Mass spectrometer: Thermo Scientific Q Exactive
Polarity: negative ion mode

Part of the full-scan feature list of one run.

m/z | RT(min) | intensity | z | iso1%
194.906 | 1.48 | 1.5e6 | - | -
172.958 | 1.49 | 1.3e6 | - | -
135.971 | 1.49 | 1.2e6 | - | -
118.005 | 1.49 | 1.1e6 | - | -
146.966 | 1.56 | 3.5e6 | - | -
85.004 | 1.56 | 1.7e6 | - | -
180.088 | 1.61 | 3.6e6 | 1 | 6
134.047 | 1.75 | 7.5e6 | 1 | 6
75.008 | 1.75 | 1.0e6 | - | -
141.017 | 1.78 | 1.4e6 | - | -
98.949 | 1.90 | 3.9e6 | - | -
100.946 | 1.90 | 1.2e6 | - | -
473.282 | 1.94 | 1.5e6 | 1 | 31
311.168 | 1.99 | 9.6e6 | 1 | 18
325.184 | 1.99 | 7.8e6 | 1 | 20
339.199 | 1.99 | 4.3e6 | 1 | 21
297.153 | 1.99 | 3.8e6 | - | -
172.991 | 2.00 | 1.4e6 | 1 | 7
119.035 | 2.00 | 4.0e6 | - | -
483.169 | 2.01 | 2.1e6 | - | -
319.231 | 2.04 | 1.8e6 | 1 | 19
305.215 | 2.05 | 8.6e6 | 1 | 18
291.200 | 2.06 | 2.5e7 | 1 | 16
277.184 | 2.07 | 4.0e7 | 1 | 15
292.622 | 2.12 | 1.9e6 | 2 | 34
291.614 | 2.12 | 1.7e6 | 2 | 33
293.630 | 2.12 | 1.1e6 | 2 | 35
126.905 | 2.13 | 5.2e6 | - | -
286.622 | 2.14 | 3.5e6 | 2 | 30
285.614 | 2.14 | 1.5e6 | - | -
291.164 | 2.17 | 1.8e6 | 1 | 16
279.614 | 2.18 | 4.2e6 | 2 | 30
303.109 | 2.19 | 2.1e6 | 2 | 28
278.606 | 2.19 | 1.4e6 | 2 | 32
248.080 | 2.20 | 3.4e6 | 2 | 29
307.195 | 2.23 | 1.6e6 | - | -
293.179 | 2.26 | 3.5e6 | 1 | 16
473.165 | 2.26 | 2.2e6 | 1 | 23
96.960 | 2.26 | 1.6e6 | - | -
124.991 | 2.27 | 5.0e6 | - | -
246.007 | 2.27 | 1.8e6 | 1 | 9
327.233 | 2.28 | 4.1e7 | 1 | 25
294.601 | 2.29 | 2.6e6 | 2 | 31
295.609 | 2.31 | 2.8e7 | 2 | 30
153.981 | 2.31 | 1.3e6 | - | -
73.029 | 2.31 | 1.1e6 | - | -
329.248 | 2.31 | 1.5e7 | 1 | 24
331.264 | 2.31 | 5.9e6 | 1 | 25
592.225 | 2.31 | 2.3e6 | 1 | 29
296.607 | 2.31 | 1.8e6 | 2 | 41
322.184 | 2.31 | 1.6e6 | 1 | 24
106.041 | 2.31 | 1.3e6 | - | -
303.233 | 2.32 | 6.8e7 | 1 | 22
309.280 | 2.32 | 1.7e6 | 1 | 25
305.248 | 2.33 | 7.2e6 | 1 | 21
283.264 | 2.33 | 1.5e8 | 1 | 20
301.217 | 2.33 | 2.2e7 | 1 | 21
307.264 | 2.33 | 3.7e6 | 1 | 19
343.285 | 2.33 | 2.3e6 | 1 | 21
269.139 | 2.33 | 2.2e6 | 1 | 16
281.248 | 2.35 | 6.0e7 | 1 | 19
248.023 | 2.35 | 1.6e7 | 1 | 9
110.976 | 2.35 | 3.1e6 | - | -
269.248 | 2.35 | 3.0e6 | 1 | 19
235.170 | 2.35 | 2.7e6 | 1 | 16
388.155 | 2.35 | 1.6e6 | - | -
279.233 | 2.36 | 6.2e7 | 1 | 19
341.269 | 2.36 | 1.0e6 | 1 | 20
73.029 | 2.36 | 1.2e6 | - | -
277.217 | 2.37 | 1.8e6 | 1 | 20
511.472 | 2.37 | 1.4e6 | 1 | 36
255.233 | 2.37 | 3.6e8 | 1 | 17
253.217 | 2.37 | 6.9e6 | 1 | 17
315.254 | 2.37 | 6.2e6 | 1 | 20
182.046 | 2.38 | 1.0e6 | - | -
287.611 | 2.38 | 8.9e6 | 2 | 28
286.603 | 2.38 | 2.1e6 | - | -
106.041 | 2.38 | 1.2e6 | - | -
447.134 | 2.39 | 3.5e6 | 1 | 22
241.217 | 2.39 | 3.1e6 | 1 | 16
282.153 | 2.39 | 2.1e6 | 1 | 16
303.606 | 2.39 | 1.3e6 | - | -
146.966 | 2.39 | 1.1e6 | - | -
294.619 | 2.41 | 2.0e6 | 2 | 29
227.201 | 2.41 | 9.6e6 | 1 | 16
199.090 | 2.41 | 1.6e6 | - | -
106.041 | 2.41 | 1.5e6 | - | -
288.619 | 2.42 | 1.8e7 | 2 | 29
695.311 | 2.42 | 5.3e6 | 1 | 40
299.201 | 2.42 | 2.6e6 | 1 | 23
289.616 | 2.42 | 1.3e6 | 2 | 34
697.290 | 2.42 | 1.1e6 | 1 | 47
195.139 | 2.43 | 2.4e6 | 1 | 12
213.186 | 2.43 | 1.3e6 | 1 | 12
192.082 | 2.44 | 2.8e6 | 2 | 19
293.175 | 2.44 | 1.1e6 | 1 | 21
297.243 | 2.44 | 1.6e6 | - | -
185.074 | 2.46 | 2.4e6 | 2 | 20
253.123 | 2.46 | 1.5e6 | 1 | 18
193.123 | 2.46 | 1.2e6 | 1 | 13
